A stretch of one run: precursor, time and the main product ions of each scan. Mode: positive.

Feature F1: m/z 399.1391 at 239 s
133.0944 9
145.1073 9
229.1131 8
268.1803 8
284.0629 13
296.0903 10
317.0638 11
341.0744 10
342.1006 10
342.6550 9
345.7890 8
374.7082 9
380.2351 9
381.2642 8
387.6801 9
397.2564 16
397.3020 10
399.1384 100

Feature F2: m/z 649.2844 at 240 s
140.0668 7
167.0696 11
204.0675 7
265.1566 10
305.1486 26
313.1162 15
403.1743 9
417.1674 7
418.1819 13
476.1792 16
477.1853 20
478.2032 11
516.1835 7
554.2480 12
570.2332 7
617.2570 38
618.2675 16
649.2847 100

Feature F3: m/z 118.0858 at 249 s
101.0580 11
118.0864 100

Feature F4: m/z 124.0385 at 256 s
80.0545 18
113.9634 10
124.0403 100

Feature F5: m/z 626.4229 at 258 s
157.1343 6
167.0701 6
177.0456 14
180.0820 6
228.1683 9
298.2080 10
299.2116 8
329.0628 10
329.2097 6
330.0697 7
330.1728 6
400.2644 9
508.7348 6
608.4117 10
623.2239 11
624.2259 8
624.3245 7
626.4254 100

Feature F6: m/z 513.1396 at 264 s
119.0875 23
147.1175 18
175.1098 15
176.0458 14
216.1550 14
217.1532 21
227.1345 14
270.0493 18
315.0524 27
331.0792 100
389.1134 14
462.2586 20
480.2793 23
510.1384 20
510.2206 14
511.2136 15
511.2598 16
513.1394 68

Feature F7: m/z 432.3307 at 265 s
118.0860 24
120.0633 12
131.0852 15
133.1001 16
142.0734 12
148.0566 12
151.0745 17
195.1252 11
210.0942 12
227.1538 13
240.1083 13
252.1133 15
311.2323 13
338.1353 14
398.2394 17
417.3383 20
430.2216 27
432.3339 100

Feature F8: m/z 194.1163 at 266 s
120.0561 22
132.0756 27
135.0401 68
165.0384 27
170.0636 26
173.0169 29
177.0149 29
182.0215 60
191.0247 100

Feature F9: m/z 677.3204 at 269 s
109.0259 37
127.0392 44
145.0515 24
163.0599 36
169.0482 59
170.0483 19
187.0565 100
228.1288 19
247.0755 43
248.0813 19
271.0690 25
325.1064 26
342.1826 20
379.1186 23
439.3581 32
457.3624 28
624.3352 21
674.2754 25

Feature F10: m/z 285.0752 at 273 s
138.0623 7
140.0628 7
143.1176 9
157.0961 8
183.0792 15
199.0353 7
208.0735 7
229.0831 9
240.1606 7
242.0582 14
242.1212 7
264.1273 11
269.0430 9
269.1320 7
271.0513 7
275.1304 8
283.1300 8
285.0734 100

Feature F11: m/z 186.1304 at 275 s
75.0271 14
84.9630 12
111.0836 9
116.0002 14
116.9675 5
119.9722 12
145.1040 11
145.9259 11
158.0163 15
163.1126 100
169.1146 10
178.9583 13
181.1231 31
181.9513 7
186.1317 9

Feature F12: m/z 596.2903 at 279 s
109.0268 12
127.0404 45
128.0408 11
135.1203 14
187.0572 100
223.0562 13
229.0732 12
247.0769 25
379.1224 12
439.3525 19
440.3551 13
457.3648 63
462.2605 12
554.2425 30
572.2464 18
593.3275 19
594.3376 13
594.3656 11

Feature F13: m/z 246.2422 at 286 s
117.0639 9
135.0405 6
135.0703 6
137.1319 4
172.0715 5
189.0131 7
202.0924 5
202.1572 5
207.0370 4
209.0914 7
214.1027 6
222.0036 4
227.1875 5
228.2373 9
239.1613 7
246.2385 100

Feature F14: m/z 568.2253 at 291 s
355.2610 6
393.2099 28
394.2066 10
411.2177 56
412.2222 14
429.2305 37
430.2300 7
447.2430 25
465.2498 10
491.1773 8
509.1873 15
510.1926 7
527.1992 68
528.2000 17
529.1984 4
545.2098 100
546.2107 15
547.2068 11

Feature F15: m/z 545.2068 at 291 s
135.1175 20
146.0539 25
177.0537 18
213.0854 26
215.1788 19
355.2624 76
356.2719 33
373.2835 28
392.2900 20
393.2092 32
411.2188 50
429.2259 36
447.2382 21
461.2008 23
465.2462 18
499.3023 19
527.2096 55
545.2110 100

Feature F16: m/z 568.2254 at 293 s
355.2643 5
393.2120 19
394.2104 8
411.2186 34
412.2232 11
429.2304 29
430.2394 6
431.2343 5
447.2414 19
448.2473 6
465.2548 11
509.1900 11
527.1988 41
528.2031 13
545.2081 100
546.2147 17
547.2050 9
548.2054 5

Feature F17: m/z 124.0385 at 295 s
100.0233 7
124.0396 100

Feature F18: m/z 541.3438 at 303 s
148.0577 10
159.1144 9
171.1193 11
173.0843 12
347.2877 11
355.2563 15
373.2806 10
457.3101 17
458.3102 13
469.3082 9
487.3170 21
498.4904 9
505.3214 11
521.1791 9
523.3344 12
538.3234 10
539.3478 15
541.3486 100

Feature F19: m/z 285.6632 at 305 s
105.0704 9
155.0826 9
183.0999 9
197.0338 10
203.0605 8
206.1196 9
215.1152 26
224.1223 100
233.0834 11
233.1317 38
242.1319 43
251.1396 41
253.1027 14
254.1374 22
260.1442 56
263.1456 12
269.1029 10
272.1551 71

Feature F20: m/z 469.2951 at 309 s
355.2611 74
373.2720 30
401.2499 37
410.2572 78
410.7578 23
411.2207 21
419.2616 100
419.7620 50
428.2673 55
429.2299 31
446.2802 24
447.2441 42
448.7848 38
457.7861 91
458.2894 32
465.2498 79
466.2579 22
467.3133 31

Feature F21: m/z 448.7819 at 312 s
147.1170 24
159.1155 36
355.2577 73
356.2607 44
373.2725 60
391.2729 24
401.2481 49
410.2639 47
411.2195 86
418.2540 57
418.7620 35
419.2627 44
428.2679 36
429.2271 82
429.2691 24
437.2751 100
445.2253 27
447.2448 68

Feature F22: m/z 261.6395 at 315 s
148.0633 5
166.0824 5
167.0693 4
168.0791 5
184.0882 6
191.1015 5
192.0970 5
214.1120 11
223.1156 14
232.1217 50
241.0479 4
241.0995 5
241.1261 100
242.1204 4
243.1044 5
250.1287 55
250.2858 5
252.8609 6

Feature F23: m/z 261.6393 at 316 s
117.0726 6
145.0979 6
167.0859 8
175.0269 5
178.0804 7
178.1225 6
186.0815 6
195.0854 7
205.0984 10
214.1104 16
223.1178 43
231.0241 6
232.0683 7
232.1251 36
240.0942 6
241.1262 100
250.1317 40
259.1375 12

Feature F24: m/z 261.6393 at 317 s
121.0538 11
123.1216 11
134.0258 11
167.0688 12
184.0944 12
195.1022 12
214.1044 23
215.1905 11
223.1152 32
225.0799 20
225.1393 11
232.1191 52
241.1262 100
249.9780 11
250.1296 52
251.1108 13
253.1909 15
260.1347 11

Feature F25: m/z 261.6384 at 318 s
119.0482 10
147.1172 12
153.0213 14
169.0694 18
173.0874 14
201.1679 13
204.0934 11
205.1024 10
214.1130 10
215.1169 15
223.1141 53
232.1210 100
233.1264 27
241.1254 71
247.0781 15
250.1311 68
252.9643 14
259.1286 12

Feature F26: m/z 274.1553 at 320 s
95.0854 46
123.0786 30
176.0770 56
189.0820 30
192.0981 50
193.0332 28
196.1104 37
197.1073 63
206.1053 35
215.1207 100
233.1391 32
241.1310 29
242.1380 48
253.1895 34
262.1581 30
262.8824 32
263.1519 76
272.1467 33

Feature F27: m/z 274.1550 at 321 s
137.0596 27
161.0713 28
165.0743 33
188.0978 28
190.0940 28
215.1206 47
224.1248 95
231.1421 27
233.1299 100
236.1316 34
254.1439 44
255.1288 27
255.1638 32
259.0339 30
263.1490 50
265.1418 31
272.1526 94
274.1521 29

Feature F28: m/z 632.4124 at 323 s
159.1117 4
177.1258 3
355.2602 12
356.2628 2
373.2712 7
411.2193 4
429.2304 11
430.2347 4
446.2730 3
447.2380 27
448.2436 9
449.2441 2
465.2541 7
466.2551 2
483.2603 3
605.3806 2
623.4083 3
632.4131 100

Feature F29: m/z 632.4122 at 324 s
159.1160 4
213.1654 3
355.2604 11
356.2608 4
373.2701 5
411.2208 3
412.2231 3
429.2282 15
446.2725 4
446.7806 3
447.2387 38
448.2446 8
449.2528 3
465.2536 6
605.3961 4
605.9050 4
614.3958 4
632.4124 100

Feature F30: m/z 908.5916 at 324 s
189.1594 3
201.1612 4
215.1811 4
229.1569 3
339.2679 12
355.2576 4
373.2699 3
464.2804 100
465.2862 27
466.2808 5
482.2925 19
483.3025 8
485.3257 5
498.3468 3
500.3015 71
501.3077 34
502.3124 9
503.3259 3

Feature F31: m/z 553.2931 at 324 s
81.0720 4
85.0305 5
109.1005 4
119.0875 4
122.0272 5
130.0853 9
162.0764 4
183.0668 5
187.1474 5
331.1839 5
391.2817 4
397.3057 4
427.1898 4
445.1953 4
509.2143 6
550.3291 4
551.3356 4
553.2926 100

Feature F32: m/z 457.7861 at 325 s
144.0982 42
147.1161 45
151.1099 41
173.1304 35
177.1638 42
187.1466 33
201.1617 34
274.1449 37
337.1763 100
393.2463 35
400.7374 40
418.2486 79
420.2707 36
427.2408 59
427.7487 49
445.2065 47
445.2697 42
455.1744 33

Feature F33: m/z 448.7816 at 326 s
119.0840 11
135.1150 10
137.0396 8
137.0958 11
148.0597 8
271.2011 10
355.2629 24
393.2083 13
411.2170 14
419.2487 10
429.2329 26
430.2575 9
436.2715 14
437.2704 51
437.7767 9
446.2813 75
446.7764 53
447.2405 100

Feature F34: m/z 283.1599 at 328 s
149.1798 7
159.1140 11
196.0929 14
205.1201 7
206.1144 13
215.1155 27
223.1139 7
224.1225 100
232.1180 12
233.1307 48
242.1349 6
251.1409 7
252.1799 7
253.1399 7
260.1433 8
262.8601 7
263.1489 11
272.1521 13

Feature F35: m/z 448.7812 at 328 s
123.1135 10
159.1157 9
195.1365 7
253.1938 10
355.2627 14
371.2600 8
410.2677 8
410.7591 8
411.2225 15
427.7698 8
429.2218 13
437.2693 10
437.7847 10
445.2743 23
445.7701 11
446.2816 100
446.7843 36
447.2386 75

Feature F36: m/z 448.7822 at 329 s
131.0900 24
133.1031 14
187.1442 17
355.2698 14
377.1416 13
393.2090 18
410.2303 17
411.2210 32
429.2233 50
436.2877 14
437.2729 43
437.7835 19
445.2236 15
445.2696 30
446.1982 14
446.2815 100
446.7780 25
447.2430 86

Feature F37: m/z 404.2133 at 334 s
81.0687 14
157.1016 27
159.1195 21
171.1157 22
177.1272 15
199.1457 19
201.0059 15
201.1536 16
245.1551 14
263.0804 19
323.2295 15
336.2425 17
353.2487 61
359.2556 18
371.2549 94
387.2508 29
389.2639 40
404.2157 100

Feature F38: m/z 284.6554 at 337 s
133.0669 10
152.0406 10
159.1128 13
205.0684 14
214.1129 23
218.1238 19
223.1181 47
232.1215 100
233.1228 22
241.1301 55
244.1056 13
250.1269 14
253.1371 14
262.1386 24
271.1367 13
273.1455 22
274.1349 10
282.1525 10

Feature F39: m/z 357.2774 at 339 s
95.0835 14
102.0922 11
133.1030 12
147.1151 19
149.1325 18
159.1152 13
162.1078 9
163.1485 13
184.1868 10
201.1633 20
215.1802 15
221.1514 13
229.1911 12
249.1856 11
321.2590 10
340.2869 17
355.2514 12
357.2808 100

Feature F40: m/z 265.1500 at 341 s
107.0821 6
119.0879 6
157.0983 6
164.0760 5
169.0664 6
177.0843 6
191.0981 9
206.1113 7
215.1214 7
224.1240 58
225.1290 7
226.1219 6
233.1284 100
235.1274 6
242.1334 84
251.1358 9
254.1463 11
263.1452 6

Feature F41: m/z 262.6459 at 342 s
95.0848 4
224.1230 15
229.1477 4
232.1209 4
233.0983 4
233.1298 34
241.1331 7
242.1345 100
251.1395 9
254.1413 6
260.1405 6
261.1277 7

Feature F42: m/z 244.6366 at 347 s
107.0859 3
177.0825 7
196.0891 3
197.1075 5
206.1124 5
215.1168 9
224.1239 44
233.1284 64
242.1341 100

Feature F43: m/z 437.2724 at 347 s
175.1454 11
191.1823 11
204.1741 14
267.1989 9
319.2333 9
331.1040 9
339.2238 24
355.2628 100
356.2676 15
372.2304 11
382.2173 19
390.1635 11
401.2597 9
407.1608 18
409.1807 36
411.2245 12
428.2784 10
429.2237 12

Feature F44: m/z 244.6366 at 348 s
81.0713 5
129.0706 3
161.0639 3
170.0763 6
184.0948 3
197.0957 4
206.1128 7
215.1203 5
224.1226 41
225.1254 6
233.1274 55
234.1347 6
242.0995 4
242.1335 100

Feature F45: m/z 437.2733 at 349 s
137.0993 12
144.1083 13
146.1019 15
158.0884 12
236.1097 13
245.1464 12
255.1711 14
340.2353 12
355.2611 100
356.2643 13
369.2336 12
401.2464 17
409.1763 20
427.1863 17
428.1986 15
429.2282 11
431.2646 11
435.2876 14

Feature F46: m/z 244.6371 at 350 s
81.0713 6
107.0858 3
157.0988 6
185.0499 4
190.0897 4
198.1331 4
206.1160 5
221.0851 4
224.1244 35
233.0779 4
233.1273 80
242.1345 100
243.1333 4

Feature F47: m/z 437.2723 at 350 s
127.1129 14
150.0638 16
159.1129 21
171.1208 15
175.1550 28
204.1728 25
229.1910 13
238.0826 15
341.1416 19
355.2637 100
356.2722 30
391.7273 26
401.7760 16
408.1745 18
415.7387 17
427.1812 16
435.2288 19
435.2718 46

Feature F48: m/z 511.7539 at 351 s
133.0989 5
201.0077 6
219.0162 7
237.0251 4
261.0271 7
279.0364 13
280.0634 4
293.0194 5
335.0300 6
355.2642 8
481.0833 23
491.2321 6
491.7516 6
492.2372 8
500.2487 100
500.7468 50
501.2567 9
502.2542 5

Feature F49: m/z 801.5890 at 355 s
119.0857 4
145.1023 6
147.1194 4
201.1584 4
255.2125 4
328.1190 6
337.2493 7
338.2550 5
355.2614 100
356.2643 25
357.2789 13
373.2742 61
374.2713 22
391.2853 20
395.2965 5
407.2161 5
714.3689 5
798.4944 5

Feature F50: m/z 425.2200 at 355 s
97.0289 7
127.0383 6
133.1015 5
135.1158 10
145.0461 6
145.1038 5
157.0975 5
158.9988 6
188.1486 5
189.1625 6
201.1660 5
205.1615 6
206.0455 10
261.2162 5
355.2557 6
371.7334 5
373.2694 8
425.2174 100

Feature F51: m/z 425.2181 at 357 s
97.0283 18
115.0395 8
127.0382 8
133.1034 10
145.0480 23
149.1334 8
187.0604 12
201.1623 10
205.0667 18
205.1489 9
206.0435 14
231.0191 10
277.2029 8
355.2660 20
368.1974 10
401.2745 10
423.3204 15
425.2176 100

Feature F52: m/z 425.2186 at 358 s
85.0279 5
127.0379 7
143.0824 5
145.0464 12
173.1305 6
185.1326 7
203.1745 7
205.0732 9
206.0428 8
219.1763 7
270.2268 6
391.3353 5
399.7293 5
404.2209 5
416.7205 5
423.2681 5
423.3200 9
425.2159 100

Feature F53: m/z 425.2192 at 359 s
109.0282 7
115.0379 7
137.1300 8
145.0475 12
147.1169 6
159.1135 6
201.1658 12
206.0348 5
206.0762 8
206.9960 5
208.0433 5
253.1912 7
285.2162 5
410.3279 6
423.3329 6
423.3574 6
423.3877 9
425.2204 100

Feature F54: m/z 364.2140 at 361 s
98.9751 10
107.0882 7
158.9963 25
159.1145 7
170.9929 7
175.1429 8
177.0067 40
180.9996 9
187.1513 8
189.1640 15
195.0136 6
323.1866 7
323.6861 9
332.1961 9
341.1993 13
343.6984 8
352.7037 100
353.2067 24

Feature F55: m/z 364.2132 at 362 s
98.9763 8
115.0556 8
119.0852 8
137.1344 8
158.9968 32
177.0072 26
183.1144 10
195.0175 7
323.1902 21
332.1974 18
332.6898 10
341.1936 20
341.6974 6
343.6983 14
350.2046 7
352.7066 100
353.2079 74
353.7094 17

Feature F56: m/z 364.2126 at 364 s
116.0677 6
133.1009 5
158.9948 20
170.9942 7
177.0061 32
201.1643 6
269.2228 7
292.2281 6
293.6895 5
323.1927 9
332.1839 9
332.6923 6
337.2130 7
343.7014 5
352.6656 8
352.7044 100
353.2108 20
353.7128 11

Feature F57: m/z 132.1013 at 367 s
86.0975 90
132.1019 100

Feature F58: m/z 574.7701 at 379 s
127.0379 6
132.0641 6
173.1298 8
189.0025 7
191.1749 6
203.1792 8
261.0291 7
279.0395 15
335.0307 7
425.0931 13
481.0832 33
554.2520 13
554.7524 9
563.2626 100
563.7660 71
564.2650 15
565.2581 12
565.7574 6

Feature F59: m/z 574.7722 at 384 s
145.0446 7
173.1276 10
185.0086 10
189.0832 7
203.1744 7
237.0277 8
271.0573 8
425.0934 7
443.2084 8
454.3092 7
481.0857 28
482.0866 13
554.2610 15
554.7624 8
563.2626 96
563.7625 100
564.2678 18
565.2624 9

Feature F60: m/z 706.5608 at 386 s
120.0640 5
135.1206 3
146.8523 3
177.0567 3
262.2605 3
280.2603 11
298.2692 5
299.2753 7
316.2373 3
316.2836 100
317.2819 26
318.2869 10
346.6602 3
562.7520 4

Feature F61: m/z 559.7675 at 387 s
109.1050 7
127.0388 12
147.1147 7
161.1344 7
189.0024 7
249.0277 9
267.0394 7
394.2062 8
423.3657 7
451.0758 25
473.0620 8
539.2558 21
539.4961 7
548.2039 10
548.2584 85
548.7583 100
549.2584 19
550.2480 8

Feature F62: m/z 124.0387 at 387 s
84.9529 4
124.0387 100

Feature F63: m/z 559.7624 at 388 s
95.0878 6
127.0383 15
249.0270 7
255.1055 6
255.1251 6
285.2396 13
305.0175 10
321.6676 9
323.0321 13
451.0696 13
504.2715 10
539.2543 8
539.7473 8
548.1989 10
548.2548 100
548.7583 34
549.2656 18
550.2628 7

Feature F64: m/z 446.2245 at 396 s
113.0577 8
115.0396 8
147.1195 9
151.0735 6
160.1110 6
187.0571 8
201.0135 7
227.0491 7
269.1791 8
271.1641 7
289.2085 9
323.0263 9
404.3002 8
406.2631 7
425.2224 10
444.2718 6
444.3687 100
446.2260 77

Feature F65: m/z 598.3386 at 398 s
144.1050 5
146.0567 7
162.0515 42
189.0463 6
190.0476 11
208.0584 100
245.1536 7
335.2580 8
337.2586 6
355.2635 27
356.2615 8
499.3105 6
577.3512 13
580.3289 6
586.1040 6
591.2661 5
596.2720 6
598.3385 7

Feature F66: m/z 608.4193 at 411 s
147.1157 6
275.2007 6
357.2760 87
358.2830 28
395.2264 13
412.2739 7
413.2344 27
414.2424 7
417.2523 11
431.2460 40
432.2520 6
447.2377 7
449.2549 57
450.2571 12
467.2675 17
590.4078 6
599.4139 9
608.4188 100

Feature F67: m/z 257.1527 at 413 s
79.0565 6
81.0714 11
93.0706 16
107.0865 9
161.1328 8
184.0895 8
216.1264 11
224.1233 9
225.1303 94
226.1327 10
233.1320 12
234.1362 100
235.1376 8
237.1417 23
243.1407 29
246.1462 93
255.1491 7
257.1514 7

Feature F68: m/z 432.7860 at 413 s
147.1139 13
175.1496 8
201.1595 9
339.2707 12
357.2773 100
358.2779 27
394.2648 9
395.2225 31
403.2676 35
403.7709 14
412.2722 79
412.7758 38
413.2368 46
414.2377 13
421.2761 70
421.7767 37
422.2750 14
431.2469 73

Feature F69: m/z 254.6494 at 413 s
107.0845 11
164.0784 16
170.0812 11
177.0840 11
178.0913 19
179.0869 11
184.0885 9
197.0451 8
202.1194 15
203.0661 8
207.1202 21
216.1219 28
225.1319 83
233.1065 7
234.1369 100
242.7807 8
243.1390 22
246.1457 14

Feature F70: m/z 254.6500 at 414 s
81.0711 16
107.0863 23
121.1023 19
135.1157 17
147.1179 19
162.1858 15
163.0676 19
170.0749 37
189.0427 15
204.1085 15
216.1244 16
225.1300 56
227.1405 17
230.0674 17
233.1310 20
234.1356 100
243.1408 19
247.0993 16

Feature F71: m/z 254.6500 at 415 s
83.0874 15
130.0429 11
135.1194 9
145.1028 13
150.0607 15
164.0751 16
185.1016 17
198.1052 15
216.1306 41
224.1243 13
225.1326 48
227.0969 10
233.1280 18
234.1353 100
236.1406 10
237.1421 14
243.1447 31
246.1543 11

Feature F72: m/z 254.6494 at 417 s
96.0947 8
105.0467 8
109.0987 12
121.1012 10
128.0108 9
128.0531 11
129.0598 8
161.1308 11
168.0750 11
168.0941 11
170.0745 8
197.1031 15
204.1108 14
225.1287 52
233.1293 15
234.1387 100
243.1426 43
244.0981 7

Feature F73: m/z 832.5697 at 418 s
299.2569 48
300.2596 7
357.2794 7
422.2639 10
437.1926 17
438.1958 4
440.2757 100
441.2806 26
442.2831 4

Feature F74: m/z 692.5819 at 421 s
211.2047 4
252.2643 3
282.2770 100
283.2808 19
300.2890 67
301.2903 14

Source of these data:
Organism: Mus musculus
Mass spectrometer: maXis
Preparation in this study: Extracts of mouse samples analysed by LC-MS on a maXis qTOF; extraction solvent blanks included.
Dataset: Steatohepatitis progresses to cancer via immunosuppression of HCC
